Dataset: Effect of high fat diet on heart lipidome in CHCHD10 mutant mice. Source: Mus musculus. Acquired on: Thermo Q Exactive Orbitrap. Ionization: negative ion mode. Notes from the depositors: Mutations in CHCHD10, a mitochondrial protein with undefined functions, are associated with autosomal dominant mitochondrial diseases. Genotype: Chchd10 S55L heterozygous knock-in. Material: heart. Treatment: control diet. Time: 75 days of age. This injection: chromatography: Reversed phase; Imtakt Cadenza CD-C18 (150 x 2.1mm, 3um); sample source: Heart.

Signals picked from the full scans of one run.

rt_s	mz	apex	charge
11	320.8868	1.0e5	-
11	241.8994	4.6e4	-
12	214.8803	7.8e4	-
73	304.9146	1.0e5	1
92	242.9438	4.7e4	-
107	709.0334	7.8e4	-
107	696.0454	5.9e4	-
107	720.9892	5.0e4	-
107	712.0098	4.8e4	-
108	670.0489	4.1e5	-
108	628.0570	3.6e5	1
108	687.0519	2.3e5	1
108	639.0072	2.1e5	-
108	676.0662	2.0e5	-
108	640.0142	1.6e5	-
108	650.0671	1.4e5	-
108	703.0169	1.3e5	1
108	686.0215	1.2e5	-
108	690.0277	1.0e5	-
108	708.0028	9.6e4	-
108	718.9885	8.5e4	-
108	233.1550	6.9e4	-
108	1151.3737	6.7e4	-
108	806.1324	5.1e4	-
108	727.9824	4.6e4	-
109	784.1507	5.7e5	1
109	325.1846	2.6e5	1
109	311.1692	2.5e5	1
109	325.0147	1.9e5	-
109	827.2689	1.8e5	-
109	339.2001	1.4e5	1
109	574.0597	1.2e5	-
109	989.3210	1.2e5	-
109	293.1764	9.0e4	-
109	332.0310	8.9e4	-
109	629.1341	8.8e4	-
109	297.1534	7.9e4	-
109	1035.3262	7.7e4	-
109	248.9218	5.7e4	-
109	560.1403	5.6e4	-
109	507.0833	5.5e4	-
109	536.0688	4.7e4	-
109	315.0329	4.7e4	-
109	265.1480	4.5e4	-
109	354.0614	4.4e4	-
110	686.1423	4.8e5	1
110	613.1404	3.9e5	1
110	540.0538	3.7e5	1
110	533.1055	3.4e5	1
110	231.9316	2.7e5	-
110	955.1414	2.5e5	-
110	445.9808	2.1e5	-
110	662.1022	2.0e5	1
110	336.0162	1.6e5	-
110	600.1118	1.5e5	-
110	542.0701	1.4e5	-
110	977.1219	9.9e4	-
110	728.1531	8.8e4	-
110	305.0286	8.5e4	-
110	571.1302	7.4e4	-
110	405.0736	7.1e4	-
110	555.0840	6.4e4	-
110	462.0669	5.7e4	-
111	272.0447	5.7e5	-
111	259.0224	5.3e5	-
111	731.0746	4.7e5	-
111	711.2208	3.0e5	1
111	254.0341	2.9e5	-
111	253.0500	2.8e5	-
111	665.2151	2.7e5	1
111	239.0343	2.5e5	-
111	302.0550	2.1e5	-
111	603.1598	2.1e5	-
111	308.0989	1.8e5	-
111	322.0449	1.6e5	-
111	360.0712	1.6e5	-
111	445.0533	1.6e5	-
111	298.0698	1.3e5	-
111	376.0662	1.3e5	-
111	611.1447	1.0e5	-
111	231.0874	9.4e4	-
111	230.1510	9.0e4	-
111	290.1723	8.4e4	-
111	1466.9743	8.2e4	-
113	300.0398	5.1e5	-
113	330.0467	3.5e5	-
113	236.0235	3.0e5	-
113	225.0994	2.8e5	-
113	229.0118	2.4e5	-
113	503.1622	2.2e5	-
113	274.1775	1.7e5	-
113	617.1552	1.3e5	-
113	324.0936	1.3e5	-
113	243.0275	1.1e5	-
113	220.0285	6.3e4	-
113	1566.9679	5.5e4	-
114	498.0051	5.9e5	-
114	535.9610	3.0e5	-
114	539.1387	3.0e5	-
114	369.0217	2.8e5	-
114	482.0307	2.7e5	-
114	451.9999	2.3e5	-
114	519.9871	2.0e5	-
114	692.0399	1.9e5	-
114	436.0257	1.5e5	-
114	368.0381	1.4e5	-
114	308.0724	9.8e4	-
114	386.0626	9.4e4	-
114	288.1204	8.3e4	-
114	644.0307	6.7e4	-
115	258.0619	5.0e5	-
115	328.0587	4.5e5	-
115	384.9960	4.1e5	-
115	387.1148	3.6e5	-
115	513.9789	3.4e5	-
115	341.1092	2.7e5	-
115	280.9084	2.5e5	-
115	487.9762	2.4e5	-
115	348.8957	1.8e5	-
115	206.1033	1.7e5	-
115	364.8698	1.7e5	-
115	292.0723	1.4e5	-
115	551.9336	1.3e5	-
115	296.8824	1.3e5	-
115	708.0138	1.1e5	-
115	343.1250	1.0e5	-
115	400.0067	7.9e4	-
116	214.0486	3.5e5	-
116	313.1131	3.4e5	-
116	382.1008	2.6e5	-
116	251.9893	2.5e5	-
116	218.9945	2.3e5	-
116	264.9345	2.3e5	-
116	487.1785	1.7e5	-
116	203.0205	1.7e5	-
116	241.9606	1.7e5	-
116	531.0649	1.6e5	-
116	433.8504	1.5e5	-
116	282.0113	1.4e5	-
116	335.9512	1.4e5	-
116	435.8477	1.3e5	-
116	205.9919	1.1e5	-
116	286.0604	1.1e5	-
116	481.9891	1.0e5	-
116	379.1014	4.6e4	-
117	298.1137	5.8e5	-
117	265.0477	5.4e5	-
117	229.0232	4.7e5	-
117	251.0321	3.8e5	-
117	359.9179	3.7e5	-
117	323.0886	3.4e5	-
117	281.0215	3.0e5	-
117	267.0060	2.8e5	-
117	222.0984	2.8e5	-
117	404.9301	2.5e5	-
117	418.8694	2.5e5	-
117	285.1127	2.5e5	-
117	224.9590	2.5e5	-
117	349.8890	2.4e5	-
117	203.9947	2.3e5	-
117	749.0669	2.3e5	-
117	343.9437	2.3e5	-
117	267.9633	2.3e5	-
117	434.9532	2.2e5	-
117	582.9598	2.2e5	-
117	577.0144	2.1e5	-
117	443.8792	2.1e5	-
117	365.9725	2.0e5	-
117	257.9346	1.9e5	-
117	628.1772	1.9e5	-
117	375.8916	1.8e5	-
117	566.9850	1.8e5	-
117	272.0885	1.7e5	-
117	337.0532	1.6e5	-
117	497.9882	1.6e5	-
117	376.0202	1.5e5	-
117	518.9141	1.5e5	-
117	450.9266	1.4e5	-
117	266.0372	1.4e5	-
117	507.0034	1.4e5	-
117	459.9821	1.3e5	-
117	219.9785	1.3e5	-
117	388.9572	1.3e5	-
117	430.9334	1.3e5	-
117	453.0737	1.3e5	-
117	418.9795	1.2e5	-
117	512.9690	1.2e5	-
117	584.9569	1.2e5	-
117	352.9886	1.2e5	-
117	430.8949	1.1e5	-
117	528.9427	1.1e5	-
117	398.9861	1.1e5	-
117	316.9826	1.0e5	-
117	787.0233	1.0e5	-
117	297.9850	1.0e5	-
117	265.9275	9.7e4	-
117	230.0073	9.5e4	-
117	449.9342	9.5e4	-
117	531.9330	7.5e4	-
117	332.9568	7.2e4	-
